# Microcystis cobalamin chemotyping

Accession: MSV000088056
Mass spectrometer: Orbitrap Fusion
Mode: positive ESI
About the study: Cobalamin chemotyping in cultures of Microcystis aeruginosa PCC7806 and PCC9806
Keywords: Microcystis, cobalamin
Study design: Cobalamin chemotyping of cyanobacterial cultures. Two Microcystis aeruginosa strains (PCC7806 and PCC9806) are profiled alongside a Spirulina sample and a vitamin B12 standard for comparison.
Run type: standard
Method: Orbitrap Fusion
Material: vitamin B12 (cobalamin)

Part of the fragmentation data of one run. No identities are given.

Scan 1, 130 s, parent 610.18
- 355.07 1.00
- 239.10 0.31
- 299.06 0.25
- 285.01 0.19
- 91.06 0.17
- 167.05 0.10
- 221.08 0.08
- 73.05 0.08
- 415.04 0.08
- 418.99 0.08

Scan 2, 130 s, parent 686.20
- 361.03 1.00
- 359.03 1.00
- 431.09 0.88
- 91.06 0.63
- 357.07 0.62
- 360.03 0.54
- 239.09 0.50
- 355.07 0.46
- 167.06 0.37
- 429.09 0.35

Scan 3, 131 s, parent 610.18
- 355.07 1.00
- 239.09 0.32
- 299.06 0.28
- 285.01 0.24
- 91.06 0.19
- 167.06 0.14
- 373.08 0.09
- 221.08 0.07
- 419.00 0.07
- 335.41 0.07

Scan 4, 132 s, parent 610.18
- 355.07 1.00
- 239.09 0.32
- 299.06 0.27
- 285.01 0.22
- 91.06 0.18
- 167.06 0.10
- 419.00 0.09
- 415.04 0.09
- 73.05 0.07
- 335.42 0.06

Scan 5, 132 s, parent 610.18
- 355.07 1.00
- 299.06 0.25
- 239.09 0.25
- 285.01 0.22
- 91.06 0.20
- 167.06 0.11
- 419.00 0.08
- 373.08 0.08
- 415.04 0.07
- 335.44 0.06

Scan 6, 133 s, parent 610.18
- 355.07 1.00
- 239.10 0.29
- 299.06 0.27
- 285.01 0.23
- 91.06 0.19
- 167.06 0.12
- 73.05 0.09
- 373.08 0.08
- 419.00 0.08
- 415.04 0.07

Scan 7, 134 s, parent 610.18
- 355.07 1.00
- 239.09 0.34
- 285.01 0.21
- 299.06 0.21
- 91.06 0.21
- 167.06 0.11
- 415.04 0.09
- 335.44 0.08
- 373.08 0.07
- 419.00 0.06

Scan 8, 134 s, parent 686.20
- 361.03 1.00
- 359.03 0.95
- 431.09 0.79
- 91.06 0.67
- 357.07 0.51
- 355.07 0.49
- 360.03 0.44
- 239.09 0.43
- 429.09 0.39
- 225.04 0.32

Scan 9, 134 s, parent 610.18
- 355.07 1.00
- 239.10 0.24
- 299.06 0.23
- 285.01 0.20
- 91.06 0.16
- 418.99 0.10
- 373.08 0.07
- 335.44 0.07
- 167.06 0.07
- 415.04 0.07

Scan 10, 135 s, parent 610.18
- 355.07 1.00
- 239.09 0.32
- 299.06 0.28
- 91.06 0.22
- 285.01 0.21
- 167.06 0.10
- 419.00 0.09
- 335.44 0.08
- 415.04 0.07
- 73.05 0.07

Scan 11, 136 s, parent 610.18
- 355.07 1.00
- 239.10 0.37
- 299.06 0.26
- 91.06 0.25
- 285.01 0.19
- 167.06 0.13
- 373.08 0.09
- 419.00 0.09
- 73.05 0.08
- 335.44 0.08

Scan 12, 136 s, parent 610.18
- 355.07 1.00
- 239.09 0.33
- 299.06 0.28
- 285.01 0.22
- 91.06 0.19
- 167.06 0.11
- 335.44 0.09
- 415.04 0.07
- 373.08 0.07
- 419.00 0.07

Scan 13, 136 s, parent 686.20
- 361.03 1.00
- 359.03 0.92
- 431.09 0.78
- 91.06 0.57
- 239.09 0.55
- 357.07 0.50
- 355.07 0.49
- 360.03 0.45
- 429.09 0.37
- 225.04 0.31

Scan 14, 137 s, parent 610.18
- 355.07 1.00
- 239.09 0.36
- 299.06 0.29
- 285.01 0.25
- 91.06 0.22
- 167.06 0.11
- 415.04 0.08
- 419.00 0.08
- 373.08 0.08
- 335.41 0.07

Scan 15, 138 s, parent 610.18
- 355.07 1.00
- 239.10 0.33
- 299.06 0.26
- 91.06 0.22
- 285.01 0.20
- 167.06 0.13
- 73.05 0.09
- 373.08 0.08
- 415.04 0.06
- 419.00 0.06

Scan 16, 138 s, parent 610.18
- 355.07 1.00
- 239.09 0.34
- 299.06 0.26
- 91.06 0.20
- 285.01 0.18
- 415.04 0.10
- 167.06 0.10
- 419.00 0.09
- 73.05 0.07
- 373.08 0.06

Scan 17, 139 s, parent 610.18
- 355.07 1.00
- 239.10 0.29
- 285.01 0.23
- 299.06 0.22
- 91.06 0.16
- 167.06 0.10
- 419.00 0.09
- 373.08 0.08
- 73.05 0.07
- 415.04 0.07

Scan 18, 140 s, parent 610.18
- 355.07 1.00
- 239.09 0.37
- 299.06 0.30
- 285.01 0.21
- 91.06 0.18
- 167.06 0.13
- 373.08 0.09
- 73.05 0.07
- 419.00 0.07
- 335.42 0.05

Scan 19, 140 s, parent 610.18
- 355.07 1.00
- 239.10 0.37
- 299.06 0.29
- 285.01 0.22
- 91.06 0.20
- 167.06 0.10
- 415.04 0.09
- 335.44 0.09
- 373.08 0.09
- 419.00 0.09

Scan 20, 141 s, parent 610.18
- 355.07 1.00
- 239.10 0.29
- 299.06 0.24
- 285.01 0.21
- 91.06 0.17
- 373.08 0.09
- 418.99 0.09
- 73.05 0.08
- 167.06 0.08
- 415.04 0.07

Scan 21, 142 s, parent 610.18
- 355.07 1.00
- 299.06 0.28
- 239.09 0.24
- 91.06 0.18
- 285.01 0.17
- 167.06 0.12
- 373.08 0.07
- 415.04 0.07
- 73.05 0.06
- 419.00 0.06

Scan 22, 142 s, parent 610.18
- 355.07 1.00
- 239.10 0.31
- 285.01 0.23
- 299.06 0.22
- 91.06 0.19
- 167.06 0.13
- 415.04 0.09
- 418.99 0.08
- 73.05 0.08
- 335.43 0.08

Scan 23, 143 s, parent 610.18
- 355.07 1.00
- 239.09 0.31
- 299.06 0.26
- 285.01 0.19
- 91.06 0.17
- 167.06 0.11
- 73.05 0.08
- 419.00 0.08
- 335.36 0.08
- 415.04 0.07

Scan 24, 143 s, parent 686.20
- 361.03 1.00
- 359.03 0.83
- 431.09 0.79
- 91.06 0.55
- 239.09 0.52
- 360.03 0.48
- 355.07 0.46
- 357.07 0.45
- 429.09 0.36
- 167.06 0.30

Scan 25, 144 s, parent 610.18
- 355.07 1.00
- 239.09 0.30
- 299.06 0.27
- 285.01 0.20
- 91.06 0.18
- 167.06 0.10
- 419.00 0.09
- 335.41 0.08
- 73.05 0.07
- 373.08 0.07

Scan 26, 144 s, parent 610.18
- 355.07 1.00
- 299.06 0.35
- 239.09 0.33
- 285.01 0.22
- 91.06 0.21
- 167.05 0.12
- 373.08 0.10
- 221.08 0.07
- 335.44 0.07
- 418.99 0.07

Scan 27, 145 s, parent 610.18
- 355.07 1.00
- 239.09 0.31
- 285.01 0.22
- 299.06 0.22
- 91.06 0.19
- 167.06 0.14
- 419.00 0.08
- 73.05 0.07
- 373.08 0.06
- 415.04 0.06

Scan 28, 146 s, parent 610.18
- 355.07 1.00
- 239.09 0.30
- 299.06 0.26
- 285.01 0.22
- 91.06 0.18
- 167.06 0.09
- 335.42 0.09
- 373.08 0.09
- 415.04 0.09
- 419.00 0.08

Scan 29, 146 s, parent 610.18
- 355.07 1.00
- 239.09 0.32
- 299.06 0.27
- 285.01 0.24
- 91.06 0.17
- 167.06 0.13
- 335.42 0.09
- 419.00 0.08
- 373.08 0.08
- 73.05 0.07

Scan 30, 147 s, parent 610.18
- 355.07 1.00
- 239.09 0.29
- 299.06 0.23
- 285.01 0.21
- 91.06 0.18
- 167.06 0.11
- 418.99 0.09
- 415.04 0.08
- 373.08 0.06
- 221.08 0.06

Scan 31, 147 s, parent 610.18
- 355.07 1.00
- 239.10 0.41
- 299.06 0.29
- 285.01 0.25
- 91.06 0.21
- 167.06 0.15
- 419.00 0.10
- 373.08 0.09
- 335.42 0.07
- 415.04 0.07

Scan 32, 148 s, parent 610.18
- 355.07 1.00
- 239.09 0.28
- 299.06 0.26
- 285.01 0.20
- 91.06 0.18
- 418.99 0.09
- 167.06 0.08
- 335.41 0.07
- 344.98 0.07
- 415.04 0.06

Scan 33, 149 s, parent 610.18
- 355.07 1.00
- 239.09 0.30
- 299.06 0.26
- 91.06 0.19
- 285.01 0.17
- 167.06 0.14
- 373.08 0.10
- 73.05 0.08
- 419.00 0.08
- 415.04 0.06

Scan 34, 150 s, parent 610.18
- 355.07 1.00
- 239.10 0.29
- 299.06 0.23
- 285.01 0.20
- 91.06 0.18
- 167.06 0.15
- 373.08 0.09
- 418.99 0.09
- 335.41 0.07
- 415.04 0.07

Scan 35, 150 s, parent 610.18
- 355.07 1.00
- 239.09 0.34
- 299.06 0.28
- 91.06 0.20
- 285.01 0.19
- 167.06 0.13
- 419.00 0.09
- 335.35 0.09
- 373.08 0.07
- 221.08 0.06

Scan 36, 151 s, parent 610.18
- 355.07 1.00
- 239.10 0.27
- 299.06 0.24
- 285.01 0.24
- 91.06 0.17
- 167.06 0.11
- 418.99 0.09
- 373.08 0.09
- 415.04 0.07
- 221.09 0.07

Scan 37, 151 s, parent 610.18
- 355.07 1.00
- 239.10 0.29
- 299.06 0.25
- 285.01 0.18
- 91.06 0.18
- 167.06 0.10
- 373.08 0.09
- 335.41 0.08
- 221.08 0.07
- 418.99 0.07

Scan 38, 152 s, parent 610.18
- 355.07 1.00
- 299.06 0.30
- 239.09 0.29
- 285.01 0.20
- 91.06 0.18
- 167.06 0.11
- 415.04 0.09
- 373.08 0.08
- 73.05 0.08
- 418.99 0.08

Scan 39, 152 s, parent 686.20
- 361.03 1.00
- 359.03 0.87
- 431.09 0.80
- 91.06 0.64
- 239.09 0.56
- 355.07 0.52
- 360.03 0.49
- 357.07 0.44
- 429.09 0.39
- 225.04 0.35

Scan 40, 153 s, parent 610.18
- 355.07 1.00
- 239.09 0.34
- 299.06 0.26
- 91.06 0.17
- 285.01 0.17
- 167.06 0.11
- 73.05 0.10
- 418.99 0.08
- 221.08 0.08
- 335.43 0.07

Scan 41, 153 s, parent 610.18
- 355.07 1.00
- 239.09 0.29
- 299.06 0.26
- 285.01 0.23
- 91.06 0.18
- 167.06 0.13
- 335.41 0.10
- 373.08 0.10
- 415.04 0.08
- 73.05 0.07

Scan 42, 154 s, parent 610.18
- 355.07 1.00
- 239.09 0.34
- 299.06 0.24
- 285.01 0.23
- 91.06 0.16
- 167.06 0.13
- 373.08 0.09
- 73.05 0.08
- 418.99 0.08
- 335.43 0.07

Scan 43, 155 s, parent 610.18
- 355.07 1.00
- 239.09 0.33
- 299.06 0.29
- 285.01 0.22
- 167.06 0.15
- 91.06 0.13
- 335.42 0.10
- 418.99 0.09
- 373.08 0.09
- 73.05 0.08

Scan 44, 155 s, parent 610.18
- 355.07 1.00
- 239.09 0.35
- 299.06 0.29
- 91.06 0.24
- 285.01 0.23
- 167.06 0.14
- 418.99 0.10
- 73.05 0.08
- 373.08 0.08
- 415.04 0.07

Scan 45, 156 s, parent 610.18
- 355.07 1.00
- 239.09 0.28
- 299.06 0.25
- 285.01 0.23
- 91.06 0.17
- 167.06 0.13
- 373.08 0.09
- 419.00 0.08
- 415.04 0.08
- 335.40 0.07

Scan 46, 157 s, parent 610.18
- 355.07 1.00
- 239.09 0.35
- 299.06 0.28
- 285.01 0.24
- 91.06 0.22
- 167.06 0.13
- 335.42 0.10
- 373.08 0.09
- 419.00 0.08
- 73.05 0.07

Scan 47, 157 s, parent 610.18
- 355.07 1.00
- 239.09 0.37
- 299.06 0.29
- 285.01 0.21
- 91.06 0.19
- 167.06 0.17
- 335.41 0.10
- 419.00 0.09
- 373.08 0.09
- 73.05 0.09

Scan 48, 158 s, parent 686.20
- 361.03 1.00
- 359.03 0.78
- 431.09 0.74
- 91.06 0.53
- 239.10 0.51
- 355.07 0.49
- 357.07 0.45
- 360.03 0.42
- 225.04 0.35
- 429.09 0.32

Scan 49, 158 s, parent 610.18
- 355.07 1.00
- 239.10 0.35
- 299.06 0.31
- 285.01 0.24
- 91.06 0.22
- 167.06 0.11
- 418.99 0.11
- 73.05 0.08
- 335.42 0.08
- 221.08 0.07

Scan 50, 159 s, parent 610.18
- 355.07 1.00
- 239.09 0.33
- 299.06 0.29
- 285.01 0.24
- 91.06 0.20
- 419.00 0.10
- 167.06 0.10
- 373.08 0.10
- 335.43 0.08
- 73.05 0.08

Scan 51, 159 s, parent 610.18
- 355.07 1.00
- 239.09 0.30
- 299.06 0.26
- 285.01 0.20
- 91.06 0.17
- 167.06 0.12
- 335.41 0.09
- 418.99 0.09
- 73.05 0.08
- 373.08 0.07

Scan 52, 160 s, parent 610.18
- 355.07 1.00
- 239.09 0.31
- 299.06 0.22
- 91.06 0.20
- 285.01 0.20
- 419.00 0.11
- 167.06 0.10
- 415.04 0.06
- 373.08 0.06
- 73.05 0.06

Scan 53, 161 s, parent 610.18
- 355.07 1.00
- 239.09 0.29
- 299.06 0.25
- 285.01 0.18
- 91.06 0.17
- 167.06 0.13
- 418.99 0.10
- 335.43 0.08
- 373.08 0.07
- 221.08 0.07

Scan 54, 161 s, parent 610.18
- 355.07 1.00
- 239.10 0.29
- 299.06 0.29
- 285.01 0.21
- 91.06 0.20
- 167.06 0.11
- 335.40 0.09
- 73.05 0.09
- 221.08 0.08
- 419.00 0.07

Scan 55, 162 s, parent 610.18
- 355.07 1.00
- 239.10 0.30
- 285.01 0.21
- 299.06 0.20
- 91.06 0.19
- 167.06 0.14
- 415.04 0.09
- 373.08 0.08
- 418.99 0.08
- 335.45 0.07

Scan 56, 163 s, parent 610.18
- 355.07 1.00
- 239.10 0.31
- 299.06 0.24
- 285.01 0.22
- 91.06 0.16
- 167.06 0.15
- 373.08 0.10
- 335.43 0.10
- 415.04 0.07
- 73.05 0.07

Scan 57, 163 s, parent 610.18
- 355.07 1.00
- 239.09 0.38
- 299.06 0.25
- 91.06 0.20
- 285.01 0.17
- 167.06 0.13
- 419.00 0.10
- 335.43 0.07
- 415.03 0.06
- 73.05 0.05

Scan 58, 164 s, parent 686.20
- 361.03 1.00
- 359.03 0.98
- 431.09 0.83
- 239.09 0.52
- 91.06 0.50
- 355.07 0.50
- 357.07 0.49
- 360.03 0.48
- 225.04 0.35
- 429.09 0.33

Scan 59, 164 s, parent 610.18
- 355.07 1.00
- 239.09 0.37
- 299.06 0.25
- 285.01 0.24
- 91.06 0.20
- 167.06 0.16
- 418.99 0.08
- 373.08 0.08
- 221.08 0.08
- 73.05 0.07

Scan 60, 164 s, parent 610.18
- 355.07 1.00
- 239.09 0.36
- 299.06 0.27
- 285.01 0.23
- 91.06 0.19
- 167.06 0.14
- 373.08 0.09
- 415.04 0.08
- 418.99 0.08
- 335.41 0.08

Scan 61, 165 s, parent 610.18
- 355.07 1.00
- 239.09 0.31
- 299.06 0.27
- 91.06 0.18
- 285.01 0.16
- 167.06 0.12
- 419.00 0.10
- 221.08 0.07
- 73.05 0.07
- 335.41 0.07

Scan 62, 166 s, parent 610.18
- 355.07 1.00
- 239.09 0.31
- 299.06 0.29
- 285.01 0.27
- 91.06 0.21
- 167.06 0.12
- 418.99 0.11
- 373.08 0.09
- 73.05 0.08
- 415.04 0.08

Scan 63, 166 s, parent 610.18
- 355.07 1.00
- 239.09 0.35
- 299.06 0.25
- 285.01 0.23
- 91.06 0.18
- 167.06 0.11
- 418.99 0.09
- 415.04 0.09
- 335.42 0.06
- 335.38 0.05

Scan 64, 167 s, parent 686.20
- 361.03 1.00
- 359.03 0.88
- 91.06 0.71
- 431.09 0.64
- 355.07 0.58
- 239.10 0.46
- 357.07 0.44
- 360.03 0.43
- 429.09 0.41
- 167.06 0.32

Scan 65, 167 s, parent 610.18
- 355.07 1.00
- 239.10 0.32
- 285.01 0.26
- 299.06 0.26
- 91.06 0.22
- 167.06 0.13
- 335.40 0.11
- 373.08 0.09
- 419.00 0.08
- 415.04 0.07

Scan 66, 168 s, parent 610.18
- 355.07 1.00
- 239.10 0.30
- 285.01 0.28
- 299.06 0.22
- 91.06 0.18
- 167.06 0.12
- 373.08 0.09
- 335.39 0.08
- 415.04 0.07
- 73.05 0.06

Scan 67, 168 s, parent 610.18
- 355.07 1.00
- 239.09 0.33
- 299.06 0.25
- 91.06 0.19
- 285.01 0.18
- 167.06 0.10
- 335.40 0.08
- 415.04 0.08
- 419.00 0.08
- 373.08 0.06

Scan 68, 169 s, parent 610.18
- 355.07 1.00
- 239.09 0.34
- 299.06 0.29
- 285.01 0.21
- 91.06 0.18
- 167.06 0.12
- 419.00 0.10
- 335.39 0.08
- 373.08 0.08
- 415.03 0.06

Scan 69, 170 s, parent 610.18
- 355.07 1.00
- 239.10 0.32
- 299.06 0.23
- 285.01 0.21
- 91.06 0.17
- 335.42 0.11
- 167.06 0.10
- 419.00 0.09
- 415.04 0.08
- 373.08 0.08

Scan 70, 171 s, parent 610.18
- 355.07 1.00
- 239.09 0.33
- 299.06 0.25
- 285.01 0.15
- 91.06 0.15
- 335.41 0.11
- 167.06 0.11
- 73.05 0.09
- 415.04 0.08
- 419.00 0.07

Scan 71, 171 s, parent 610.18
- 355.07 1.00
- 239.09 0.30
- 299.06 0.26
- 285.01 0.25
- 91.06 0.20
- 167.06 0.12
- 419.00 0.10
- 415.04 0.08
- 221.08 0.07
- 335.38 0.07

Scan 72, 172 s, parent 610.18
- 355.07 1.00
- 239.09 0.32
- 299.06 0.24
- 285.01 0.18
- 91.06 0.16
- 167.06 0.12
- 335.36 0.10
- 373.08 0.09
- 418.99 0.09
- 73.05 0.08

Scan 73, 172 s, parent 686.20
- 361.03 1.00
- 359.03 0.75
- 431.09 0.69
- 91.06 0.52
- 355.07 0.50
- 357.07 0.45
- 239.09 0.45
- 360.03 0.42
- 429.09 0.34
- 167.06 0.34

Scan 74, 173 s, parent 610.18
- 355.07 1.00
- 239.09 0.30
- 299.06 0.25
- 285.01 0.22
- 91.06 0.18
- 167.05 0.13
- 335.41 0.12
- 415.04 0.09
- 373.08 0.08
- 221.08 0.08

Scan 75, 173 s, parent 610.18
- 355.07 1.00
- 239.10 0.34
- 299.06 0.30
- 285.01 0.21
- 91.06 0.21
- 167.06 0.12
- 335.40 0.10
- 373.08 0.09
- 415.04 0.08
- 419.00 0.08

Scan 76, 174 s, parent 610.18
- 355.07 1.00
- 239.09 0.35
- 299.06 0.26
- 91.06 0.19
- 285.01 0.18
- 167.06 0.13
- 335.40 0.09
- 373.08 0.09
- 419.00 0.08
- 73.05 0.07

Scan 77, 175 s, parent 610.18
- 355.07 1.00
- 299.06 0.27
- 239.09 0.25
- 285.01 0.21
- 91.06 0.20
- 167.06 0.12
- 335.41 0.10
- 73.05 0.07
- 415.04 0.07
- 419.00 0.06

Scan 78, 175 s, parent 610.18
- 355.07 1.00
- 239.10 0.31
- 299.06 0.25
- 91.06 0.23
- 285.01 0.22
- 418.99 0.13
- 335.40 0.10
- 167.06 0.10
- 73.05 0.09
- 415.04 0.07

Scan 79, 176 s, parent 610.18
- 355.07 1.00
- 239.10 0.30
- 299.06 0.25
- 285.01 0.19
- 91.06 0.19
- 167.06 0.12
- 418.99 0.09
- 335.42 0.09
- 415.03 0.08
- 73.05 0.08

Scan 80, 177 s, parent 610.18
- 355.07 1.00
- 239.09 0.36
- 299.06 0.28
- 285.01 0.26
- 91.06 0.18
- 167.06 0.15
- 73.05 0.09
- 373.08 0.09
- 418.99 0.09
- 221.08 0.09

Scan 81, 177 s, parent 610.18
- 355.07 1.00
- 239.09 0.33
- 299.06 0.25
- 285.01 0.23
- 91.06 0.16
- 167.06 0.12
- 418.99 0.11
- 335.39 0.10
- 373.08 0.08
- 415.04 0.07

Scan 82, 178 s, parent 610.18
- 355.07 1.00
- 239.10 0.33
- 299.06 0.27
- 285.01 0.20
- 91.06 0.19
- 167.06 0.15
- 335.39 0.10
- 373.08 0.10
- 419.00 0.08
- 73.05 0.06

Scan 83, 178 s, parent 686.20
- 359.03 1.00
- 361.03 0.95
- 431.09 0.75
- 91.06 0.75
- 357.07 0.55
- 239.10 0.55
- 355.07 0.50
- 360.03 0.47
- 225.04 0.45
- 429.09 0.41

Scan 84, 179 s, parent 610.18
- 355.07 1.00
- 239.10 0.31
- 285.01 0.22
- 299.06 0.22
- 91.06 0.21
- 335.41 0.11
- 167.06 0.09
- 373.08 0.08
- 419.00 0.07
- 73.05 0.07

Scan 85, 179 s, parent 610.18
- 355.07 1.00
- 239.10 0.30
- 299.06 0.24
- 285.01 0.18
- 91.06 0.18
- 167.06 0.12
- 335.41 0.11
- 73.05 0.07
- 419.00 0.07
- 373.08 0.07

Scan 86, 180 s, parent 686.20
- 361.03 1.00
- 359.03 0.97
- 431.09 0.84
- 91.06 0.68
- 360.03 0.54
- 355.07 0.53
- 239.10 0.45
- 357.07 0.42
- 429.09 0.42
- 225.04 0.34

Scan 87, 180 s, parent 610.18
- 355.07 1.00
- 239.09 0.31
- 299.06 0.24
- 285.01 0.23
- 91.06 0.18
- 167.06 0.11
- 335.40 0.10
- 419.00 0.08
- 415.04 0.08
- 373.08 0.07

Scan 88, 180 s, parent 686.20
- 359.03 1.00
- 361.03 0.96
- 431.09 0.77
- 91.06 0.67
- 357.07 0.50
- 355.07 0.49
- 360.03 0.46
- 429.09 0.44
- 239.10 0.43
- 225.04 0.34

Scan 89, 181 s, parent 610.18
- 355.07 1.00
- 239.10 0.31
- 299.06 0.27
- 91.06 0.22
- 285.01 0.20
- 167.06 0.09
- 335.41 0.08
- 419.00 0.08
- 415.03 0.08
- 373.08 0.07

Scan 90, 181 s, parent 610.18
- 355.07 1.00
- 239.09 0.36
- 299.06 0.28
- 285.01 0.25
- 91.06 0.19
- 73.05 0.12
- 167.06 0.11
- 419.00 0.09
- 335.38 0.08
- 415.04 0.07

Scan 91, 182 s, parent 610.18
- 355.07 1.00
- 299.06 0.27
- 239.09 0.24
- 285.01 0.23
- 91.06 0.18
- 167.06 0.11
- 335.41 0.10
- 419.00 0.09
- 415.04 0.09
- 373.08 0.08

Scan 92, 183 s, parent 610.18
- 355.07 1.00
- 239.10 0.33
- 299.06 0.25
- 91.06 0.25
- 285.01 0.21
- 167.06 0.11
- 335.42 0.11
- 418.99 0.09
- 373.08 0.09
- 221.09 0.07

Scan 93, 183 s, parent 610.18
- 355.07 1.00
- 239.09 0.27
- 299.06 0.26
- 285.01 0.23
- 91.06 0.19
- 373.08 0.11
- 419.00 0.10
- 415.04 0.09
- 335.42 0.09
- 167.06 0.07

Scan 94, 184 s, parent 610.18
- 355.07 1.00
- 239.09 0.25
- 299.06 0.22
- 285.01 0.21
- 91.06 0.16
- 167.06 0.11
- 335.35 0.10
- 373.08 0.08
- 418.99 0.08
- 415.04 0.07

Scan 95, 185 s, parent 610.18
- 355.07 1.00
- 239.09 0.29
- 299.06 0.25
- 91.06 0.18
- 285.01 0.15
- 167.06 0.11
- 418.99 0.11
- 335.41 0.10
- 373.08 0.08
- 73.05 0.06

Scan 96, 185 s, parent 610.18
- 355.07 1.00
- 239.09 0.30
- 299.06 0.23
- 91.06 0.19
- 285.01 0.18
- 335.42 0.13
- 167.06 0.12
- 415.04 0.09
- 419.00 0.09
- 73.05 0.07

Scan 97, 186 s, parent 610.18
- 355.07 1.00
- 239.09 0.35
- 285.01 0.29
- 299.06 0.28
- 91.06 0.22
- 167.06 0.12
- 419.00 0.11
- 335.39 0.10
- 373.08 0.08
- 415.04 0.07

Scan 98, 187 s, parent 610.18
- 355.07 1.00
- 239.09 0.32
- 299.06 0.24
- 285.01 0.23
- 91.06 0.17
- 335.41 0.11
- 419.00 0.11
- 167.06 0.09
- 373.08 0.08
- 415.04 0.08

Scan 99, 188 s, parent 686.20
- 361.03 1.00
- 359.03 0.86
- 431.09 0.70
- 91.06 0.59
- 360.03 0.48
- 239.09 0.47
- 355.07 0.45
- 357.07 0.44
- 167.06 0.32
- 429.09 0.32

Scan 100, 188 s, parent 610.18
- 355.07 1.00
- 239.09 0.32
- 299.06 0.27
- 91.06 0.21
- 285.01 0.19
- 167.06 0.12
- 335.42 0.12
- 419.00 0.09
- 415.04 0.08
- 221.08 0.07

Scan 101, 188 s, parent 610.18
- 355.07 1.00
- 239.10 0.30
- 299.06 0.29
- 285.01 0.20
- 91.06 0.18
- 167.06 0.12
- 335.40 0.11
- 73.05 0.10
- 418.99 0.09
- 373.08 0.09

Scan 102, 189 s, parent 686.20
- 361.03 1.00
- 359.03 0.89
- 431.09 0.64
- 91.06 0.61
- 355.07 0.53
- 239.09 0.50
- 360.03 0.50
- 357.07 0.50
- 429.09 0.38
- 167.06 0.32

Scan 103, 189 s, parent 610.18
- 355.07 1.00
- 239.10 0.37
- 299.06 0.30
- 285.01 0.20
- 91.06 0.17
- 167.06 0.14
- 335.33 0.12
- 419.00 0.10
- 415.04 0.09
- 373.08 0.08

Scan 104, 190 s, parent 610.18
- 355.07 1.00
- 239.09 0.34
- 299.06 0.28
- 285.01 0.23
- 91.06 0.20
- 167.06 0.14
- 335.40 0.13
- 373.08 0.10
- 415.04 0.09
- 419.00 0.08

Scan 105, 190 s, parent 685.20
- 360.03 1.00
- 359.03 0.91
- 430.09 0.71
- 356.07 0.57
- 429.09 0.49
- 239.10 0.47
- 91.06 0.46
- 355.07 0.42
- 225.04 0.31
- 167.06 0.24

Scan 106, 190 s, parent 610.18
- 355.07 1.00
- 239.10 0.34
- 299.06 0.24
- 285.01 0.20
- 91.06 0.20
- 335.38 0.13
- 167.06 0.12
- 73.05 0.08
- 373.08 0.08
- 419.00 0.08

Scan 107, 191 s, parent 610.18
- 355.07 1.00
- 299.06 0.29
- 239.10 0.24
- 285.01 0.21
- 91.06 0.17
- 167.06 0.12
- 335.39 0.10
- 415.04 0.09
- 419.00 0.08
- 373.08 0.06

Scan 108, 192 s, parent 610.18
- 355.07 1.00
- 299.06 0.29
- 239.10 0.27
- 91.06 0.19
- 285.01 0.18
- 335.42 0.12
- 418.99 0.11
- 167.06 0.11
- 73.05 0.08
- 373.08 0.07

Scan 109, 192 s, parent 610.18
- 355.07 1.00
- 299.06 0.30
- 239.09 0.26
- 285.01 0.19
- 91.06 0.18
- 167.06 0.13
- 418.99 0.12
- 73.05 0.09
- 335.40 0.08
- 415.04 0.07

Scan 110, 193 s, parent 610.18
- 355.07 1.00
- 239.09 0.28
- 299.06 0.25
- 91.06 0.23
- 285.01 0.21
- 167.06 0.12
- 373.08 0.08
- 335.38 0.08
- 221.08 0.07
- 418.99 0.07

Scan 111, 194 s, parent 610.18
- 355.07 1.00
- 239.10 0.35
- 299.06 0.24
- 285.01 0.21
- 91.06 0.15
- 167.06 0.15
- 418.99 0.10
- 335.39 0.08
- 73.05 0.07
- 373.08 0.07

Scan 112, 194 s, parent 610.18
- 355.07 1.00
- 239.09 0.29
- 285.01 0.25
- 299.06 0.25
- 91.06 0.20
- 167.06 0.11
- 335.39 0.07
- 419.00 0.06
- 149.05 0.06
- 73.05 0.06

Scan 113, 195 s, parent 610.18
- 355.07 1.00
- 239.09 0.34
- 299.06 0.25
- 285.01 0.20
- 91.06 0.20
- 167.06 0.15
- 335.41 0.13
- 418.99 0.11
- 73.05 0.09
- 415.03 0.08

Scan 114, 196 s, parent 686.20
- 361.03 1.00
- 359.03 0.93
- 431.09 0.74
- 91.06 0.58
- 360.03 0.53
- 239.10 0.53
- 357.07 0.46
- 355.07 0.45
- 429.09 0.40
- 225.04 0.29

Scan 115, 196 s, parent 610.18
- 355.07 1.00
- 239.10 0.27
- 299.06 0.22
- 91.06 0.20
- 285.01 0.20
- 335.42 0.10
- 167.06 0.10
- 373.08 0.09
- 419.00 0.09
- 415.04 0.05

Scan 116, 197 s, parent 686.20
- 361.03 1.00
- 431.09 0.93
- 359.03 0.91
- 91.06 0.63
- 355.07 0.56
- 360.03 0.47
- 357.07 0.46
- 239.09 0.43
- 429.09 0.37
- 225.04 0.32

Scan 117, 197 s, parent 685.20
- 359.03 1.00
- 360.03 0.99
- 430.09 0.80
- 239.09 0.59
- 91.06 0.51
- 355.07 0.50
- 356.07 0.41
- 429.09 0.37
- 167.06 0.32
- 225.04 0.27

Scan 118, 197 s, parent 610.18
- 355.07 1.00
- 239.09 0.28
- 285.01 0.26
- 299.06 0.24
- 91.06 0.18
- 167.06 0.10
- 373.08 0.08
- 415.04 0.07
- 418.99 0.07
- 73.05 0.06
